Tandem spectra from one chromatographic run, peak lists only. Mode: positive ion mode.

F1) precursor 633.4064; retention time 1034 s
n	Peak m/z	Abundance
1	191.0702	15
2	205.0859	100
3	206.0890	12
4	219.1015	16
5	299.2006	19
6	317.2116	46
7	318.2132	12

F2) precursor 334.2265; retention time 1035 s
n	Peak m/z	Abundance
1	147.0759	10
2	161.0990	23
3	162.0999	6
4	177.0502	8
5	187.0760	20
6	191.0701	33
7	192.0714	9
8	205.0872	100
9	206.0932	13
10	219.1037	16

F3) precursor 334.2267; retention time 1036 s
n	Peak m/z	Abundance
1	95.0832	6
2	147.0820	12
3	161.0968	43
4	177.0536	11
5	187.0785	12
6	191.0682	32
7	205.0855	100
8	206.0883	8
9	219.1015	12
10	229.1567	7

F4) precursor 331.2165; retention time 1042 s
n	Peak m/z	Abundance
1	97.1016	12
2	109.1013	12
3	121.0614	15
4	161.0954	56
5	173.0961	22
6	175.1137	100
7	176.1144	14
8	187.1035	12
9	203.1086	16
10	205.1227	15

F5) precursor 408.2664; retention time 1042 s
n	Peak m/z	Abundance
1	135.0799	20
2	161.0976	40
3	175.1108	100
4	189.1290	16
5	201.1276	12
6	221.0785	13
7	281.1932	11
8	299.2006	19
9	331.2292	39
10	332.2308	14

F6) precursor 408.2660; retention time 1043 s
n	Peak m/z	Abundance
1	97.1005	12
2	135.0815	14
3	161.0965	37
4	173.0999	9
5	175.1115	100
6	176.1169	12
7	189.1258	12
8	299.1959	24
9	331.2258	33
10	332.2320	10

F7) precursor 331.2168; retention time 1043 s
n	Peak m/z	Abundance
1	97.0993	12
2	121.0657	12
3	147.0836	13
4	161.0947	47
5	162.0986	10
6	173.0959	20
7	175.1123	100
8	176.1157	11
9	187.1057	22
10	215.1433	11

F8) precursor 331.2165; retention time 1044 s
n	Peak m/z	Abundance
1	97.1017	29
2	121.0679	10
3	135.0788	26
4	147.0773	17
5	161.0957	55
6	162.0976	10
7	173.0932	23
8	175.1115	100
9	189.1267	13
10	271.2039	11

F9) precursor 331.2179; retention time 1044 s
n	Peak m/z	Abundance
1	97.0994	20
2	121.0662	13
3	135.0798	18
4	147.0804	12
5	161.0965	47
6	173.0959	18
7	175.1107	100
8	176.1121	12
9	189.1248	14
10	201.1239	11

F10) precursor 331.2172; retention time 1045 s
n	Peak m/z	Abundance
1	97.1002	23
2	135.0820	16
3	147.0830	11
4	161.0957	71
5	173.0990	19
6	175.1109	100
7	176.1130	20
8	189.1270	19
9	201.1267	12
10	215.1476	11

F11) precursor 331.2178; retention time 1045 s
n	Peak m/z	Abundance
1	97.1010	24
2	121.0645	12
3	135.0822	14
4	147.0805	10
5	161.0975	56
6	173.0957	23
7	175.1114	100
8	176.1145	13
9	201.1267	13
10	205.1212	12

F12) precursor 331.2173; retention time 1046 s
n	Peak m/z	Abundance
1	97.1041	16
2	121.0634	16
3	135.0790	19
4	147.0804	12
5	161.0956	51
6	162.0990	10
7	173.0968	13
8	175.1112	100
9	176.1177	11
10	189.1262	13

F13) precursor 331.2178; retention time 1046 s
n	Peak m/z	Abundance
1	97.1012	11
2	121.0632	11
3	135.0794	16
4	161.0983	40
5	173.0956	19
6	175.1119	100
7	176.1149	13
8	187.1105	12
9	189.1226	13
10	205.1221	10

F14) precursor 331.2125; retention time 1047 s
n	Peak m/z	Abundance
1	97.1022	28
2	121.0649	18
3	135.0782	21
4	159.0898	15
5	161.0985	61
6	162.0977	14
7	175.1110	100
8	176.1109	17
9	189.1250	23
10	205.1185	16

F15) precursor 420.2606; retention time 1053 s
n	Peak m/z	Abundance
1	175.1109	6
2	185.1232	6
3	215.1481	7
4	227.1349	6
5	227.1803	6
6	241.1624	6
7	270.1930	10
8	283.2053	100
9	283.2542	19
10	284.2119	23

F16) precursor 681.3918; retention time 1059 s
n	Peak m/z	Abundance
1	207.0577	30
2	221.0810	100
3	285.1927	19
4	297.1862	18
5	313.1833	72
6	315.2006	50
7	331.2033	30
8	332.1951	22
9	333.2058	77
10	334.1992	23

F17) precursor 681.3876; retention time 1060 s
n	Peak m/z	Abundance
1	181.0490	22
2	203.0712	26
3	221.0816	54
4	313.1773	75
5	314.1791	32
6	315.1943	74
7	331.1949	31
8	333.2076	100
9	351.2163	45
10	628.3503	19

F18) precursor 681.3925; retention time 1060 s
n	Peak m/z	Abundance
1	205.0970	10
2	221.0831	33
3	271.1309	10
4	285.1776	13
5	313.1759	33
6	315.1967	20
7	331.1880	25
8	333.2157	28
9	351.2297	10
10	681.3983	100

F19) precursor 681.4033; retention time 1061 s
n	Peak m/z	Abundance
1	221.0886	19
2	257.1857	7
3	285.1906	11
4	313.1816	22
5	315.1959	24
6	331.1954	8
7	333.2102	34
8	334.2157	9
9	334.2575	7
10	681.4029	100

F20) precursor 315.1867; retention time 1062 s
n	Peak m/z	Abundance
1	67.0539	16
2	81.0728	11
3	109.1008	100
4	110.1043	11
5	159.0802	7
6	189.0927	14
7	205.0850	7
8	207.0972	10
9	231.1009	10
10	259.1284	6

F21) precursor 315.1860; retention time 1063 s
n	Peak m/z	Abundance
1	67.0537	22
2	81.0697	13
3	109.1004	100
4	110.1053	9
5	173.0862	7
6	189.0892	12
7	205.0869	7
8	207.0999	17
9	231.0982	9
10	259.1378	4

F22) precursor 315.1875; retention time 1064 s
n	Peak m/z	Abundance
1	67.0541	21
2	81.0689	9
3	109.1013	100
4	110.1063	17
5	178.0770	5
6	189.0925	5
7	205.0854	5
8	207.1006	20
9	231.0961	5
10	231.1342	6

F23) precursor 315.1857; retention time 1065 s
n	Peak m/z	Abundance
1	67.0542	14
2	81.0707	6
3	109.1006	100
4	110.1059	7
5	161.0957	4
6	189.0952	9
7	207.1029	14
8	231.1005	10

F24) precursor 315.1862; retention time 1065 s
n	Peak m/z	Abundance
1	67.0540	18
2	81.0703	10
3	109.1004	100
4	110.1054	7
5	189.0937	5
6	207.1013	14
7	231.1020	6

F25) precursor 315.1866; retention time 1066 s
n	Peak m/z	Abundance
1	67.0547	14
2	109.1013	100
3	110.1034	8
4	189.0942	4
5	207.1002	14
6	231.0999	5

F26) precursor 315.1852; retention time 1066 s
n	Peak m/z	Abundance
1	67.0546	17
2	81.0701	5
3	109.1014	100
4	110.1060	5
5	189.0947	4
6	207.1007	13
7	231.0996	5

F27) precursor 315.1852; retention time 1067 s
n	Peak m/z	Abundance
1	67.0535	17
2	81.0698	9
3	109.1017	100
4	110.1041	20
5	161.0927	5
6	189.0950	7
7	207.1002	14
8	231.1024	8

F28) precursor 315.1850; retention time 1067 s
n	Peak m/z	Abundance
1	67.0547	24
2	81.0678	11
3	109.1008	100
4	110.1054	12
5	147.0931	5
6	189.0893	5
7	207.1033	16
8	208.1044	4
9	213.0908	5
10	231.0995	9

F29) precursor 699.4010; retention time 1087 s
n	Peak m/z	Abundance
1	205.0916	14
2	273.1494	25
3	285.1865	15
4	313.1780	100
5	314.1778	22
6	331.1887	56
7	333.2049	32
8	349.2013	14
9	351.2167	14
10	681.3965	23

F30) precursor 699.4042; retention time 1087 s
n	Peak m/z	Abundance
1	205.0889	18
2	273.1480	38
3	285.1882	23
4	291.1595	16
5	313.1808	100
6	314.1834	28
7	331.1912	60
8	333.2039	49
9	349.2013	17
10	681.4011	16

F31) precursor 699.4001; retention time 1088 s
n	Peak m/z	Abundance
1	205.0849	15
2	273.1490	36
3	285.1846	24
4	313.1794	100
5	314.1837	26
6	331.1889	59
7	333.2055	34
8	349.1999	15
9	351.2137	13
10	681.3951	19

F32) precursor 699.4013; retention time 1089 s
n	Peak m/z	Abundance
1	205.0833	12
2	273.1474	34
3	285.1859	19
4	313.1798	100
5	314.1827	20
6	331.1900	50
7	332.1919	17
8	333.2051	32
9	349.2007	12
10	681.3880	12

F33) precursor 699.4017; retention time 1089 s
n	Peak m/z	Abundance
1	221.0811	15
2	273.1477	39
3	285.1865	20
4	291.1624	11
5	313.1801	100
6	314.1812	21
7	331.1890	48
8	332.1908	12
9	333.2053	42
10	681.3930	15

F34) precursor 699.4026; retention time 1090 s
n	Peak m/z	Abundance
1	273.1486	37
2	285.1846	23
3	291.1591	14
4	313.1810	100
5	314.1838	18
6	331.1905	53
7	332.1921	16
8	333.2040	43
9	349.2004	19
10	681.3938	17

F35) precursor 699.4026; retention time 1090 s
n	Peak m/z	Abundance
1	269.1895	11
2	273.1480	42
3	285.1835	22
4	313.1790	100
5	314.1843	23
6	331.1889	58
7	332.1890	14
8	333.2071	34
9	349.2000	19
10	681.3986	11

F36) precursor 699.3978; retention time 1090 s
n	Peak m/z	Abundance
1	271.1313	12
2	273.1490	34
3	285.1858	24
4	291.1579	12
5	313.1792	100
6	314.1839	22
7	331.1892	45
8	333.2044	32
9	349.2037	16
10	681.3983	14

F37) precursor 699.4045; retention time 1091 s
n	Peak m/z	Abundance
1	205.0826	11
2	273.1472	27
3	285.1849	21
4	291.1614	13
5	313.1785	100
6	314.1817	21
7	331.1909	45
8	332.1976	11
9	333.2078	34
10	349.2009	13

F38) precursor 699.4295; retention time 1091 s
n	Peak m/z	Abundance
1	269.1920	11
2	273.1475	38
3	285.1806	18
4	291.1587	13
5	313.1809	100
6	314.1844	17
7	331.1924	49
8	333.2058	36
9	349.1982	12
10	681.3939	13

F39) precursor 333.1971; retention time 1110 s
n	Peak m/z	Abundance
1	189.0529	24
2	189.1132	9
3	203.0715	100
4	204.0717	13
5	207.0644	13
6	208.0719	9
7	217.0871	21
8	218.0793	7
9	221.0780	40
10	315.1951	24

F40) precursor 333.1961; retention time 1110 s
n	Peak m/z	Abundance
1	71.0861	8
2	189.0567	33
3	203.0693	100
4	204.0737	16
5	207.0762	7
6	217.0854	15
7	221.0777	45
8	235.0941	11
9	315.1962	23
10	316.1903	10

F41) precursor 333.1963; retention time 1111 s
n	Peak m/z	Abundance
1	175.1340	7
2	189.0536	47
3	190.0862	9
4	203.0697	100
5	207.0642	16
6	217.0837	16
7	221.0789	42
8	235.1235	9
9	315.1974	28
10	316.1896	11

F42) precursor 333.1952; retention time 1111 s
n	Peak m/z	Abundance
1	189.0523	43
2	190.0563	9
3	203.0707	100
4	204.0763	15
5	207.0717	9
6	217.0851	23
7	221.0809	37
8	222.0935	9
9	315.1936	29
10	316.2066	12

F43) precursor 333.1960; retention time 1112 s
n	Peak m/z	Abundance
1	109.0995	8
2	189.0541	37
3	203.0710	100
4	204.0751	13
5	207.0638	21
6	217.0853	12
7	221.0796	33
8	231.0975	13
9	235.1004	14
10	315.1967	40

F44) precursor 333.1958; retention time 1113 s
n	Peak m/z	Abundance
1	189.0562	28
2	189.0896	15
3	203.0703	100
4	204.0720	17
5	207.0616	23
6	215.1478	9
7	217.0792	11
8	218.1195	9
9	221.0791	25
10	315.1913	24

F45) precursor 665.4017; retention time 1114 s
n	Peak m/z	Abundance
1	189.1229	8
2	191.0715	15
3	219.1031	11
4	259.1400	21
5	271.2433	7
6	313.1790	9
7	315.1942	100
8	316.1973	20
9	333.2061	40
10	611.3792	12

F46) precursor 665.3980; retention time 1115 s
n	Peak m/z	Abundance
1	191.0706	9
2	205.0885	18
3	259.1293	29
4	260.1341	12
5	315.1922	100
6	316.1949	17
7	333.2068	43
8	334.2142	15
9	611.3518	14
10	629.3821	9

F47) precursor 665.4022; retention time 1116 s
n	Peak m/z	Abundance
1	191.0728	12
2	205.0866	19
3	215.1423	13
4	259.1375	23
5	313.1783	10
6	315.1936	100
7	316.1982	21
8	333.2027	42
9	334.2013	11
10	611.3707	18

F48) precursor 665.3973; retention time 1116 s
n	Peak m/z	Abundance
1	205.0901	15
2	231.1085	7
3	259.1344	17
4	297.1916	7
5	315.1949	100
6	316.2002	13
7	333.2077	30
8	334.2099	12
9	611.3705	11
10	629.3974	7

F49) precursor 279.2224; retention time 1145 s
n	Peak m/z	Abundance
1	67.0535	80
2	79.0537	14
3	81.0687	100
4	82.0715	10
5	93.0705	10
6	95.0857	80
7	107.0858	14
8	109.1004	67
9	119.0834	8
10	123.1158	14

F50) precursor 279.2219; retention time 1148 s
n	Peak m/z	Abundance
1	67.0536	71
2	79.0556	13
3	81.0693	100
4	82.0723	9
5	93.0686	12
6	95.0860	96
7	96.0879	10
8	109.1011	55
9	121.1010	9
10	123.1165	16

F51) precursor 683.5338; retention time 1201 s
n	Peak m/z	Abundance
1	297.1837	8
2	315.1959	12
3	334.2026	4
4	353.2653	100
5	354.2666	26
6	413.2920	6
7	651.5393	4

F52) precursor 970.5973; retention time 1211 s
n	Peak m/z	Abundance
1	121.0937	5
2	163.0537	8
3	335.2471	13
4	519.5681	6
5	529.3876	6
6	611.4738	100
7	612.4645	46
8	613.4691	7
9	755.5104	17
10	773.5240	13

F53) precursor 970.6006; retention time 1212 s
n	Peak m/z	Abundance
1	163.0529	5
2	263.2405	6
3	335.2606	7
4	337.3287	6
5	593.4587	6
6	611.4671	100
7	612.4694	53
8	613.4532	10
9	755.5144	6
10	756.6248	7

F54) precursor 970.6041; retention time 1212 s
n	Peak m/z	Abundance
1	149.1262	7
2	163.0574	5
3	333.2469	10
4	335.2671	6
5	403.3153	5
6	611.4666	100
7	612.4741	46
8	613.4615	10
9	755.5167	6
10	756.5182	5

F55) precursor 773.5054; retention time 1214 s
n	Peak m/z	Abundance
1	95.0830	7
2	161.1326	7
3	259.2051	17
4	333.2435	22
5	335.2574	31
6	336.2657	7
7	611.4694	100
8	612.4757	46
9	613.4586	11
10	773.4948	13

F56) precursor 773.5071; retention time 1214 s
n	Peak m/z	Abundance
1	184.0749	12
2	259.2052	31
3	333.2455	19
4	335.2555	30
5	593.4368	8
6	611.4694	100
7	612.4786	36
8	613.4955	12
9	754.5464	8
10	773.5142	19

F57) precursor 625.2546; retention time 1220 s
n	Peak m/z	Abundance
1	205.1384	40
2	521.2360	40
3	538.2555	100
4	539.2568	37
5	565.2471	74
6	566.2549	78
7	582.2730	39
8	607.2524	76
9	608.2444	80
10	609.4679	41

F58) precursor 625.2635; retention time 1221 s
n	Peak m/z	Abundance
1	451.3044	3
2	536.3192	4
3	538.2507	8
4	539.2608	5
5	565.2328	4
6	566.2476	5
7	581.2822	4
8	607.2446	4
9	608.3118	4
10	625.2588	100

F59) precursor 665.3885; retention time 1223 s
n	Peak m/z	Abundance
1	187.0765	11
2	227.1485	9
3	241.1230	100
4	242.1227	22
5	259.1424	9
6	297.1852	72
7	298.1979	21
8	315.1973	13
9	333.2018	15
10	647.4020	11

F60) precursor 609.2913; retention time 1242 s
n	Peak m/z	Abundance
1	531.2342	18
2	532.2667	6
3	550.2641	14
4	559.2255	13
5	560.2563	9
6	577.2490	6
7	591.2582	100
8	591.5600	6
9	592.2560	38
10	593.2931	12

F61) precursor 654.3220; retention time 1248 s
n	Peak m/z	Abundance
1	285.2380	5
2	581.2319	26
3	582.2499	12
4	636.4783	5
5	637.2995	100
6	637.4962	6
7	638.3085	49
8	639.2904	6

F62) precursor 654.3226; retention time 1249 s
n	Peak m/z	Abundance
1	173.1917	5
2	239.1513	4
3	525.1682	5
4	581.2431	30
5	581.3166	6
6	582.2446	10
7	637.3047	100
8	637.4872	6
9	638.3021	53
10	639.3127	11

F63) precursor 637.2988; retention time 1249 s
n	Peak m/z	Abundance
1	292.1600	6
2	381.1995	5
3	525.1656	14
4	526.1956	7
5	581.2385	100
6	582.2401	25
7	637.3036	90

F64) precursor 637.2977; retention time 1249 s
n	Peak m/z	Abundance
1	97.1012	5
2	312.3099	4
3	435.1358	4
4	525.2182	11
5	526.1609	5
6	581.2365	65
7	582.2435	25
8	582.3480	7
9	585.3461	5
10	637.3070	100

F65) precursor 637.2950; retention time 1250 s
n	Peak m/z	Abundance
1	219.1268	6
2	337.0182	8
3	525.1899	14
4	526.1658	6
5	581.2397	100
6	582.2438	33
7	583.2381	7
8	583.3213	6
9	610.2410	8

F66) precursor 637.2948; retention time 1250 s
n	Peak m/z	Abundance
1	393.0850	12
2	525.1793	12
3	581.2374	100
4	581.4199	5
5	582.2455	28
6	583.2466	5
7	623.0513	4

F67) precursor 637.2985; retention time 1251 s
n	Peak m/z	Abundance
1	393.0739	4
2	393.1525	5
3	525.1827	14
4	525.3699	4
5	526.1617	6
6	581.2430	92
7	582.2443	21
8	582.4839	4
9	583.2472	6
10	637.3004	100

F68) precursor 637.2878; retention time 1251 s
n	Peak m/z	Abundance
1	241.1172	5
2	289.2238	5
3	393.0819	9
4	449.1666	4
5	525.1731	13
6	581.2471	100
7	581.3840	9
8	582.2465	32

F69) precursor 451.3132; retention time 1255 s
n	Peak m/z	Abundance
1	81.0691	100
2	137.1318	66
3	138.1505	7
4	241.1173	8
5	259.1307	19
6	259.1866	8
7	273.2080	7
8	297.1949	7
9	315.2030	10
10	341.2464	8

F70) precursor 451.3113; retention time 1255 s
n	Peak m/z	Abundance
1	81.0711	100
2	95.0885	13
3	137.1327	87
4	138.1350	13
5	191.0702	12
6	205.0864	13
7	259.1378	24
8	269.1855	8
9	315.1911	23
10	341.2059	9

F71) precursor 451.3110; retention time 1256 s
n	Peak m/z	Abundance
1	81.0693	100
2	95.0870	9
3	137.1335	95
4	138.1387	12
5	205.0899	20
6	259.1382	30
7	260.1450	7
8	297.1735	8
9	315.1917	19
10	341.2089	11

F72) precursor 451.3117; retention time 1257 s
n	Peak m/z	Abundance
1	81.0697	100
2	82.0726	10
3	137.1323	91
4	138.1326	8
5	191.0730	6
6	205.0932	7
7	259.1282	17
8	297.1845	8
9	315.1944	13
10	341.2091	7

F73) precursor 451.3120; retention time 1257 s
n	Peak m/z	Abundance
1	79.0520	5
2	81.0697	100
3	95.0856	8
4	137.1326	68
5	138.1378	12
6	205.0862	7
7	219.0992	4
8	259.1308	18
9	315.1901	14
10	341.2117	5

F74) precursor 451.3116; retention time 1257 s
n	Peak m/z	Abundance
1	81.0700	100
2	95.0859	7
3	137.1316	98
4	138.1369	12
5	205.0865	9
6	259.1334	23
7	269.1843	7
8	297.1818	7
9	315.0824	10
10	315.2003	9

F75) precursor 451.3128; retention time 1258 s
n	Peak m/z	Abundance
1	81.0708	100
2	82.0732	10
3	95.0870	8
4	137.1328	96
5	138.1359	11
6	191.0704	11
7	259.1299	29
8	260.1306	9
9	315.0882	7
10	315.1973	11

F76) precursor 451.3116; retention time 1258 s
n	Peak m/z	Abundance
1	81.0701	92
2	82.0745	8
3	137.1321	100
4	138.1356	10
5	191.0735	6
6	205.0868	14
7	259.1317	25
8	315.0989	9
9	315.2087	10
10	341.2158	14

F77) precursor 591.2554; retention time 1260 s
n	Peak m/z	Abundance
1	138.1398	47
2	283.1908	44
3	303.2117	44
4	313.3174	45
5	316.1420	42
6	589.2390	100

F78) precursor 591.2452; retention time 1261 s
n	Peak m/z	Abundance
1	558.2953	70
2	576.4988	83
3	589.2106	100

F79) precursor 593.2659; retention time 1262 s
n	Peak m/z	Abundance
1	245.1154	2
2	285.2171	3
3	337.2603	3
4	533.2466	4
5	533.3080	2
6	591.2620	17
7	593.2742	100

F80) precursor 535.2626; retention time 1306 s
n	Peak m/z	Abundance
1	111.0796	6
2	223.0282	6
3	535.2701	100

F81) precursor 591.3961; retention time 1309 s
n	Peak m/z	Abundance
1	149.1257	18
2	191.0709	11
3	205.0858	44
4	245.1120	14
5	259.1312	49
6	277.2171	15
7	315.0808	11
8	555.3812	12
9	573.3831	12
10	591.3967	100

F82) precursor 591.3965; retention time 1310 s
n	Peak m/z	Abundance
1	95.0851	11
2	121.1006	11
3	191.0689	17
4	203.0696	23
5	205.0843	26
6	259.1304	34
7	277.2174	20
8	315.0903	10
9	573.3931	10
10	591.3987	100

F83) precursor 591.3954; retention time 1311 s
n	Peak m/z	Abundance
1	191.0725	16
2	205.0861	22
3	206.0985	10
4	219.1082	11
5	245.1179	14
6	259.1265	44
7	277.2115	16
8	555.3839	11
9	573.3873	14
10	591.4003	100

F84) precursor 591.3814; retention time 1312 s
n	Peak m/z	Abundance
1	161.0897	25
2	205.0857	100
3	215.1706	20
4	217.0869	29
5	259.1328	88
6	277.2162	38
7	315.1932	20
8	359.2991	27
9	573.4036	29
10	574.3954	26

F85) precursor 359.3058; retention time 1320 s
n	Peak m/z	Abundance
1	67.0547	16
2	71.0860	100
3	81.0692	54
4	83.0850	35
5	85.1011	80
6	95.0861	77
7	97.1016	39
8	109.1006	38
9	111.1179	16
10	123.1168	28

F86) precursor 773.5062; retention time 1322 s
n	Peak m/z	Abundance
1	259.2110	34
2	260.2101	15
3	261.2177	12
4	333.2466	19
5	335.2543	30
6	611.4719	100
7	611.6190	11
8	612.4636	43
9	613.4753	16
10	773.4995	27

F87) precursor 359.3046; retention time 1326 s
n	Peak m/z	Abundance
1	67.0535	24
2	69.0687	27
3	71.0856	100
4	81.0698	24
5	83.0839	30
6	85.1018	89
7	95.0852	90
8	97.1007	41
9	109.1020	49
10	341.3037	27

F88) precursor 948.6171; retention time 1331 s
n	Peak m/z	Abundance
1	259.2295	8
2	313.2623	14
3	325.1069	9
4	571.4520	7
5	589.4800	100
6	590.4815	36
7	603.4126	6
8	733.4852	6
9	733.5938	7
10	752.5140	8

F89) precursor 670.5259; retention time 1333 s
n	Peak m/z	Abundance
1	121.1000	11
2	149.1334	14
3	275.2248	14
4	303.2276	83
5	304.2300	14
6	321.2423	100
7	322.2509	16
8	322.3036	12
9	333.2782	39
10	334.2729	13

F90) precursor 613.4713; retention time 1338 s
n	Peak m/z	Abundance
1	147.1187	8
2	193.2038	8
3	259.2055	9
4	261.2212	10
5	333.2397	9
6	335.2619	21
7	337.2694	10
8	595.4632	12
9	596.5080	8
10	613.4749	100

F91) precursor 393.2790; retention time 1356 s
n	Peak m/z	Abundance
1	302.1716	4
2	376.2631	100
3	376.4206	4
4	377.2617	22
5	377.3355	11
6	378.2669	5

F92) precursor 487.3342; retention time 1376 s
n	Peak m/z	Abundance
1	81.0698	61
2	137.1315	100
3	181.0490	16
4	203.0646	9
5	221.0797	76
6	222.0831	15
7	315.1884	25
8	333.2097	80
9	334.2036	17
10	351.2149	22

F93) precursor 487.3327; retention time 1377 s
n	Peak m/z	Abundance
1	81.0698	55
2	137.1328	80
3	138.1350	15
4	203.0710	11
5	221.0803	96
6	222.0904	11
7	315.1951	13
8	333.2089	100
9	334.2091	31
10	351.2168	15

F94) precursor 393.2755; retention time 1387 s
n	Peak m/z	Abundance
1	376.2587	100
2	377.2639	28

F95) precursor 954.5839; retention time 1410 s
n	Peak m/z	Abundance
1	163.0593	23
2	333.2377	9
3	335.2557	59
4	336.2548	13
5	337.2641	17
6	337.3175	9
7	595.4714	14
8	613.4816	100
9	614.4860	46
10	615.4777	9

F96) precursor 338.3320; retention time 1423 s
n	Peak m/z	Abundance
1	69.0698	77
2	71.0840	51
3	81.0697	38
4	83.0858	100
5	85.1002	47
6	95.0842	55
7	97.1023	81
8	109.1012	39
9	111.0782	43
10	111.1174	37

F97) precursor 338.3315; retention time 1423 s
n	Peak m/z	Abundance
1	69.0690	94
2	81.0692	50
3	83.0853	100
4	95.0854	73
5	97.1007	89
6	100.0750	67
7	111.0797	42
8	111.1158	51
9	114.0910	42
10	121.1010	46

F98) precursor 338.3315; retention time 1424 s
n	Peak m/z	Abundance
1	69.0695	79
2	71.0862	37
3	81.0695	41
4	83.0857	98
5	95.0848	54
6	97.0637	44
7	97.1001	100
8	111.1173	45
9	114.0895	43
10	121.1001	36

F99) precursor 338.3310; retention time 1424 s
n	Peak m/z	Abundance
1	69.0691	73
2	71.0846	38
3	83.0849	100
4	95.0859	40
5	97.1011	96
6	100.0753	51
7	109.1010	36
8	111.0795	40
9	114.0913	38
10	135.1164	37

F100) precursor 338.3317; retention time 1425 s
n	Peak m/z	Abundance
1	69.0701	59
2	71.0842	43
3	81.0690	53
4	83.0846	100
5	85.1006	35
6	95.0848	56
7	97.1000	72
8	100.0758	32
9	111.1168	32
10	114.0915	34

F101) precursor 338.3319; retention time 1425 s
n	Peak m/z	Abundance
1	69.0695	76
2	71.0839	42
3	81.0697	45
4	83.0850	100
5	95.0857	39
6	97.1011	73
7	100.0757	48
8	111.1153	40
9	114.0913	39
10	128.1045	34

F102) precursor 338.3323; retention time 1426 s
n	Peak m/z	Abundance
1	69.0690	83
2	71.0842	51
3	81.0686	41
4	83.0850	100
5	95.0848	40
6	97.1006	84
7	100.0745	38
8	114.0908	35
9	121.1006	39
10	135.1172	33

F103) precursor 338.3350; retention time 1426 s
n	Peak m/z	Abundance
1	69.0685	70
2	81.0697	70
3	83.0846	100
4	95.0855	59
5	97.1023	87
6	100.0753	53
7	109.1022	35
8	111.1143	44
9	114.0918	51
10	135.1198	34

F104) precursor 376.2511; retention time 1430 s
n	Peak m/z	Abundance
1	209.1258	17
2	259.2083	5
3	275.1735	6
4	292.1896	6
5	293.1977	13
6	293.2685	6
7	302.1803	13
8	303.1687	6
9	358.2466	8
10	376.2556	100

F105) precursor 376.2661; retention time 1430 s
n	Peak m/z	Abundance
1	209.1272	57
2	292.1944	61
3	293.1905	48
4	302.1799	100

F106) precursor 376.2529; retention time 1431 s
n	Peak m/z	Abundance
1	209.1321	11
2	218.1310	6
3	292.2016	24
4	293.1848	10
5	302.1867	13
6	376.2578	100

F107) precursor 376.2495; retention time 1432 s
n	Peak m/z	Abundance
1	209.1287	53
2	279.1000	40
3	292.2040	100
4	293.1852	96
5	302.1889	78
6	305.2555	42

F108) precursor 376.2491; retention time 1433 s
n	Peak m/z	Abundance
1	109.0677	31
2	209.1265	81
3	292.2029	100
4	293.1847	65
5	302.1909	68
6	302.2352	63

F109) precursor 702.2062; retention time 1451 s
n	Peak m/z	Abundance
1	223.0620	55
2	297.0824	22
3	355.0721	47
4	371.1031	100
5	372.0965	27
6	373.0949	24
7	429.0869	32
8	430.0924	15
9	445.1272	26
10	446.1201	13

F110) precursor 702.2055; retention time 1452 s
n	Peak m/z	Abundance
1	223.0648	33
2	281.0475	16
3	297.0828	31
4	355.0665	55
5	356.0790	18
6	371.1036	100
7	372.0976	41
8	373.0980	17
9	429.0860	40
10	445.1159	45

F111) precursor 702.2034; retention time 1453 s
n	Peak m/z	Abundance
1	223.0627	60
2	297.0794	22
3	355.0699	50
4	356.0670	20
5	371.0997	100
6	372.1067	38
7	373.0941	23
8	429.0855	55
9	445.1228	35
10	446.1253	19

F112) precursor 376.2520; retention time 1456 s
n	Peak m/z	Abundance
1	57.0712	6
2	292.2022	12
3	293.1862	13
4	302.1854	12
5	303.1858	6
6	376.2576	100

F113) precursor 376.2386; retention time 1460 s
n	Peak m/z	Abundance
1	137.1096	31
2	209.1279	49
3	292.1955	100
4	293.1806	70
5	302.1842	47
6	303.1981	31
7	358.2516	29

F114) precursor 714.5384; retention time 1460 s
n	Peak m/z	Abundance
1	262.2552	48
2	272.2545	15
3	504.4671	19
4	516.4750	69
5	517.4766	28
6	518.4875	19
7	534.4868	100
8	535.4888	58
9	696.5374	74
10	697.5422	51

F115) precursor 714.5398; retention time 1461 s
n	Peak m/z	Abundance
1	262.2543	37
2	504.4905	15
3	516.4728	51
4	517.4810	21
5	518.4816	14
6	534.4875	100
7	535.4904	40
8	536.4844	10
9	696.5356	68
10	697.5485	44

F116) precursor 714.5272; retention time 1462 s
n	Peak m/z	Abundance
1	262.2545	36
2	272.2609	8
3	504.4750	11
4	516.4748	57
5	517.4850	22
6	518.4884	12
7	534.4852	100
8	535.4913	40
9	696.5372	66
10	697.5312	34

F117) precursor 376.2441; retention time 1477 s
n	Peak m/z	Abundance
1	209.1276	100
2	275.2301	32
3	292.1995	60
4	293.1778	79
5	302.1916	52

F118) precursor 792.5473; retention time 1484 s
n	Peak m/z	Abundance
1	259.2299	10
2	261.2135	18
3	262.2212	8
4	335.2538	100
5	336.2610	28
6	337.2783	8
7	595.4740	11
8	596.5384	10
9	613.4775	40
10	614.4831	16

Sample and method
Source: Eremophila denticulata
Mass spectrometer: micrOTOF-Q II
Preparation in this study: Leaf material extracted (weight normalised), 50% acetonitrile extract, LC-MS/MS on micrOTOF-Q II, used for feature-based molecular networking.
Material: leaf extract
Setting: southwestern temperate
Phylogenetic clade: h14
Data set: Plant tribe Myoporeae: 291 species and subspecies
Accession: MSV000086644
